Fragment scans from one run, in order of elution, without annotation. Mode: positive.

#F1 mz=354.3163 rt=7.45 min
```
331.303;100
354.320;40
313.298;17
93.037;16
332.294;14
75.027;13
159.113;11
117.068;10
225.216;10
149.100;9
349.315;9
81.073;9
110.102;9
308.830;8
```

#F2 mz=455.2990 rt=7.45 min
```
455.296;100
283.262;27
453.318;19
196.083;14
395.732;13
411.361;12
410.342;8
356.247;8
95.085;7
199.168;6
375.206;6
231.173;6
203.176;6
99.108;5
```

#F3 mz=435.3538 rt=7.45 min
```
98.983;100
283.261;28
255.239;13
284.264;11
138.140;11
133.083;10
318.200;9
151.062;8
174.994;8
116.061;7
116.997;7
377.273;7
433.312;7
341.190;7
```

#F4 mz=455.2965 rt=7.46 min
```
455.298;100
453.334;11
307.259;9
189.167;6
453.532;6
283.259;5
158.075;5
395.725;5
98.981;5
409.723;5
452.828;5
274.175;4
417.325;4
89.062;4
```

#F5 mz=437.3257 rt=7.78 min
```
437.324;100
98.984;91
116.995;9
267.173;5
435.311;3
```

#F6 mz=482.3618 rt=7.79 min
```
482.357;100
99.046;9
435.357;7
77.005;7
133.087;7
363.292;7
306.321;7
309.168;7
98.984;6
480.148;6
441.220;6
466.343;6
437.689;6
480.346;6
```

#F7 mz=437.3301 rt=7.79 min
```
437.327;100
98.984;77
116.994;21
233.157;7
123.114;5
320.314;4
85.065;4
340.315;4
354.932;4
93.069;4
113.094;4
141.088;4
435.353;3
243.218;3
```

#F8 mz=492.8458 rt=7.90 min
```
311.294;100
312.297;21
133.085;13
177.113;10
297.280;9
98.987;6
298.284;5
296.701;5
221.135;5
133.066;4
168.107;4
102.063;4
267.270;4
141.164;4
```

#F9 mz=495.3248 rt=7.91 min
```
311.295;100
495.323;74
89.061;21
177.111;19
312.296;19
133.084;10
98.983;9
155.099;8
221.136;8
144.079;6
313.306;5
219.123;5
109.100;4
492.848;4
```

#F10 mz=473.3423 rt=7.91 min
```
311.296;100
471.329;44
177.114;43
133.086;35
312.300;24
470.359;14
89.055;14
156.020;12
171.139;12
267.274;10
90.060;10
178.110;9
227.201;9
186.118;9
```

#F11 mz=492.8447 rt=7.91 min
```
311.293;100
312.298;20
89.061;13
133.087;10
227.199;7
98.982;7
311.246;5
221.128;5
177.119;5
155.007;5
435.359;5
313.289;4
245.193;4
341.147;4
```

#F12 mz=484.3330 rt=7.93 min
```
311.294;100
312.296;15
313.273;14
97.102;11
267.269;9
351.716;8
81.070;8
157.086;7
175.097;7
217.112;7
444.408;7
183.227;7
249.251;7
185.135;6
```

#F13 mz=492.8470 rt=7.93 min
```
311.295;100
89.060;23
177.114;22
312.298;17
133.087;10
227.198;6
221.147;5
87.042;4
297.278;3
265.765;3
```

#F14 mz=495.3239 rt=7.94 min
```
495.323;100
311.294;57
312.300;13
177.113;13
89.059;11
133.088;11
267.273;6
313.303;3
87.045;3
155.101;3
111.114;3
221.140;3
98.983;2
227.193;2
```

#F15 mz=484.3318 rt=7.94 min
```
311.294;100
312.294;10
481.357;6
313.298;6
113.130;6
253.243;5
413.326;5
481.257;5
89.059;4
219.184;4
314.280;4
111.115;4
249.261;4
166.090;4
```

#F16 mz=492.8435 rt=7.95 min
```
311.293;100
312.299;17
102.070;9
233.184;8
177.114;7
435.361;7
221.138;7
98.984;7
267.275;6
87.042;6
123.120;6
89.058;6
133.087;6
199.123;6
```

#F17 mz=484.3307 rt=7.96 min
```
311.296;100
312.297;30
81.068;14
89.061;11
111.111;8
117.089;8
97.099;7
464.399;7
467.277;7
481.344;7
267.273;6
313.270;6
443.251;6
210.116;6
```

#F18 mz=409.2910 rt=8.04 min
```
409.294;100
311.300;11
143.029;8
221.141;8
355.223;8
237.821;7
133.082;7
189.086;6
334.171;5
407.360;5
```

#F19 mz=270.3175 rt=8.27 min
```
270.319;100
184.136;22
85.103;19
195.068;19
97.100;14
199.113;13
255.207;13
```

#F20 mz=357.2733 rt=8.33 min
```
357.275;100
261.189;16
83.086;15
247.171;13
133.111;12
211.141;12
119.085;11
149.135;11
163.126;10
93.067;9
355.247;9
233.153;9
355.076;9
95.049;8
```

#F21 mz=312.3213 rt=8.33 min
```
312.323;100
183.103;11
310.313;10
137.059;9
201.127;9
266.953;9
270.273;9
291.928;8
227.200;8
97.101;7
268.226;6
310.180;6
```

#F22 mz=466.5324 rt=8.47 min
```
466.534;100
98.984;17
172.170;7
214.226;7
164.081;7
463.877;7
107.082;7
115.072;7
341.288;7
358.206;7
420.374;7
163.146;6
116.996;6
283.029;6
```

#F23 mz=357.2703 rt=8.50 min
```
355.288;100
338.345;85
339.341;85
149.132;83
355.237;80
275.209;78
261.181;75
235.171;67
283.182;67
135.114;65
243.174;63
280.222;63
195.129;62
236.170;55
```

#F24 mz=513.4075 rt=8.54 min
```
513.411;100
511.362;82
133.100;7
283.264;6
256.267;6
215.142;4
311.306;4
510.490;3
339.287;3
229.134;3
510.563;3
139.137;3
173.117;3
85.106;3
```

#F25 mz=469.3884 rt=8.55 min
```
469.387;100
466.528;22
467.331;14
467.539;11
466.294;7
467.500;4
165.131;4
341.286;4
139.091;3
449.424;3
126.023;3
175.147;3
267.139;3
287.274;2
```

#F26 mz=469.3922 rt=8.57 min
```
469.386;100
466.531;48
467.528;28
467.334;22
467.261;8
297.314;7
287.243;6
136.120;6
328.820;6
189.135;6
196.091;6
289.158;5
298.312;5
437.379;5
```

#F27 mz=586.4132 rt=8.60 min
```
227.198;100
558.013;21
103.036;17
228.201;17
524.477;15
583.387;14
81.026;12
117.054;12
345.718;11
584.467;11
138.055;10
186.116;10
584.585;10
101.089;10
```

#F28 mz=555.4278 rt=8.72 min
```
555.421;100
553.853;10
87.043;8
227.195;8
203.129;7
553.346;6
391.403;6
157.119;5
186.832;5
520.574;5
175.132;5
284.260;5
552.442;4
313.074;4
```

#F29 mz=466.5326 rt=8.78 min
```
466.532;100
98.986;41
187.148;10
242.281;9
421.355;9
177.142;8
343.230;8
248.920;8
123.118;7
374.707;7
86.100;7
177.164;7
288.210;7
153.064;6
```

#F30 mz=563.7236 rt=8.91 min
```
310.311;100
561.323;94
282.283;58
117.090;33
327.336;30
283.267;29
186.122;28
175.133;17
121.103;16
560.368;15
127.147;14
545.875;13
99.079;13
399.220;13
```

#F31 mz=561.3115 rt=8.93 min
```
559.383;100
310.307;53
117.090;28
282.279;21
327.336;20
408.258;19
175.134;17
233.174;16
515.319;14
244.166;13
81.031;11
82.036;11
558.458;11
163.142;11
```

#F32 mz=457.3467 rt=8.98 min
```
457.342;100
223.115;21
85.100;10
455.221;10
257.155;10
117.094;9
289.158;9
175.129;8
455.275;8
411.266;8
191.092;7
454.446;7
455.435;7
454.371;6
```

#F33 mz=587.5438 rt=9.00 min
```
587.548;100
558.012;12
585.393;12
213.149;7
586.038;6
352.248;5
401.276;5
161.117;5
223.136;5
532.267;5
271.187;5
117.087;5
155.082;5
195.152;5
```

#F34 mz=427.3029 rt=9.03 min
```
427.303;100
118.090;12
311.702;12
141.042;11
229.195;9
95.086;9
234.131;8
275.277;7
308.269;7
367.958;7
255.161;6
117.088;6
425.355;6
166.121;6
```

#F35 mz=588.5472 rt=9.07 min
```
588.552;100
586.042;41
558.020;23
475.182;20
117.090;19
175.133;17
585.465;17
334.242;15
108.087;14
364.064;13
255.226;12
459.799;11
379.267;10
137.087;10
```

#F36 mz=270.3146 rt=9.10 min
```
270.315;100
228.230;6
```

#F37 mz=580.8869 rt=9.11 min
```
175.134;100
580.884;100
117.090;70
579.343;70
564.558;64
244.163;61
578.412;58
579.242;55
310.308;53
563.559;47
215.131;45
325.283;45
233.167;42
299.311;42
```

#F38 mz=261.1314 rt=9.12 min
```
261.129;100
244.940;13
137.098;9
217.895;8
220.168;6
243.885;5
```

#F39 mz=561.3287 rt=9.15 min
```
310.310;100
282.280;91
561.329;29
559.379;29
327.339;19
124.084;14
281.293;13
299.304;10
309.322;9
283.284;8
558.375;8
558.491;5
311.314;4
215.178;4
```

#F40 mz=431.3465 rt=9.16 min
```
98.985;100
431.349;29
167.069;12
165.092;10
429.279;10
116.995;8
429.380;8
159.118;6
99.117;4
205.115;4
96.119;4
137.055;4
267.174;4
139.108;4
```

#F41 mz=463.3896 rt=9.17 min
```
98.984;100
116.995;22
461.244;14
421.350;14
250.994;11
299.064;11
266.021;10
299.045;9
352.696;8
223.118;8
214.216;8
385.252;7
444.359;7
225.047;7
```

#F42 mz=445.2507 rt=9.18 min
```
443.330;100
443.312;80
111.115;30
169.049;18
329.187;18
377.031;18
131.032;17
427.290;17
203.180;16
151.038;16
197.110;15
400.266;15
226.865;14
299.149;13
```

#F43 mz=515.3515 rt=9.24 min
```
515.355;100
513.343;15
513.383;12
283.257;10
512.503;9
512.465;8
451.210;7
133.082;7
146.115;7
381.243;7
176.961;6
290.827;6
311.289;6
277.221;6
```

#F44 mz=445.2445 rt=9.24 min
```
445.242;100
443.334;63
443.012;9
217.193;8
359.024;8
399.236;7
425.308;7
443.228;7
441.054;6
215.139;6
99.043;6
443.428;5
173.104;5
427.003;5
```

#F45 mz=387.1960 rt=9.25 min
```
387.199;100
385.350;15
385.286;14
341.187;13
87.048;11
385.252;11
283.154;9
239.163;8
385.193;8
97.063;8
267.201;7
174.990;7
105.066;6
93.069;6
```

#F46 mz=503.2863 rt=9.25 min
```
503.284;100
501.370;17
87.042;12
190.102;11
265.162;9
457.279;9
501.199;9
167.031;8
397.363;8
206.189;8
102.059;8
500.416;7
311.301;7
442.398;7
```

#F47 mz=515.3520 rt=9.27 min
```
515.353;100
512.500;19
256.265;11
513.527;10
213.116;10
457.346;8
513.431;7
349.352;7
187.034;6
205.196;6
513.331;6
339.295;6
412.270;6
469.362;6
```

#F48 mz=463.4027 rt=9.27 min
```
98.986;100
116.993;15
299.059;11
203.105;10
297.077;9
461.266;8
293.213;8
405.258;8
167.049;7
312.002;7
461.229;7
242.285;7
345.238;7
377.199;7
```

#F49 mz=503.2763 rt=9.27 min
```
503.283;100
501.334;23
118.087;22
457.286;16
167.068;10
328.182;10
501.398;10
98.985;8
166.098;8
105.039;8
241.103;8
357.196;7
399.235;7
487.279;7
```

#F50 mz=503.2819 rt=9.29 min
```
503.284;100
501.341;19
501.361;17
457.275;16
416.296;10
399.224;9
465.390;9
409.269;8
151.155;7
77.967;7
476.413;7
485.399;7
184.893;6
500.505;6
```

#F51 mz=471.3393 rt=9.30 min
```
455.361;100
429.296;89
439.325;89
467.540;84
424.968;79
259.161;76
451.406;76
412.348;68
469.439;58
138.908;53
352.799;53
469.231;53
369.339;50
469.300;50
```

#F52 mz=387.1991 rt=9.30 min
```
387.199;100
385.257;28
385.295;12
385.344;10
341.181;10
285.068;8
168.077;7
339.342;7
359.688;6
207.207;6
204.146;5
306.311;5
281.052;4
```

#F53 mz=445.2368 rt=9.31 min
```
445.239;100
443.335;46
443.296;18
399.238;10
428.369;10
130.054;7
81.072;6
233.168;6
147.117;6
117.093;6
173.123;6
95.084;5
107.068;5
343.176;5
```

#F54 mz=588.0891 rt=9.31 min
```
175.132;100
117.092;91
586.047;62
204.159;52
146.113;47
352.246;46
586.560;43
115.076;42
203.113;40
233.178;38
87.041;37
99.083;36
585.417;33
290.906;31
```

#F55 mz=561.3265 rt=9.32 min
```
282.280;100
310.311;84
561.326;55
559.380;52
327.333;14
283.280;12
299.303;10
309.328;9
124.088;8
559.525;7
311.300;5
281.284;5
308.849;5
236.145;4
```

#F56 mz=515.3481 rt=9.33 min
```
515.353;100
512.498;20
512.387;12
257.267;11
190.905;10
513.448;9
496.402;7
176.959;7
161.130;6
279.202;6
493.826;6
496.432;6
87.044;6
253.253;6
```

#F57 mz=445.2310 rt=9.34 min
```
443.336;100
399.237;27
359.034;17
400.248;17
161.098;14
111.041;13
287.184;12
104.991;12
107.966;12
443.288;12
341.199;11
358.982;9
341.180;8
399.157;8
```

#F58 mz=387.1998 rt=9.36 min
```
387.198;100
385.250;13
341.195;11
342.199;8
176.984;5
245.185;4
340.271;4
312.342;3
368.341;3
136.043;3
384.377;3
342.169;3
338.343;3
385.361;3
```

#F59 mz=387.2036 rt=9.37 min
```
387.198;100
385.252;20
385.348;9
385.220;7
339.347;5
329.225;5
225.041;5
369.342;5
338.335;4
283.158;4
201.025;4
252.207;4
368.335;4
326.793;3
```

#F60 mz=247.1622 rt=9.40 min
```
124.086;100
247.166;17
190.100;10
189.114;9
189.096;7
149.090;6
206.139;5
```

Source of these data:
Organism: Homo sapiens
Acquired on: maXis impact HD
Material: stool (fecal swab)
Method: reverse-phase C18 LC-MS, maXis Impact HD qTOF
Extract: 90% ethanol-water
Study: American Gut Phase 1 - Metabolomics
Repository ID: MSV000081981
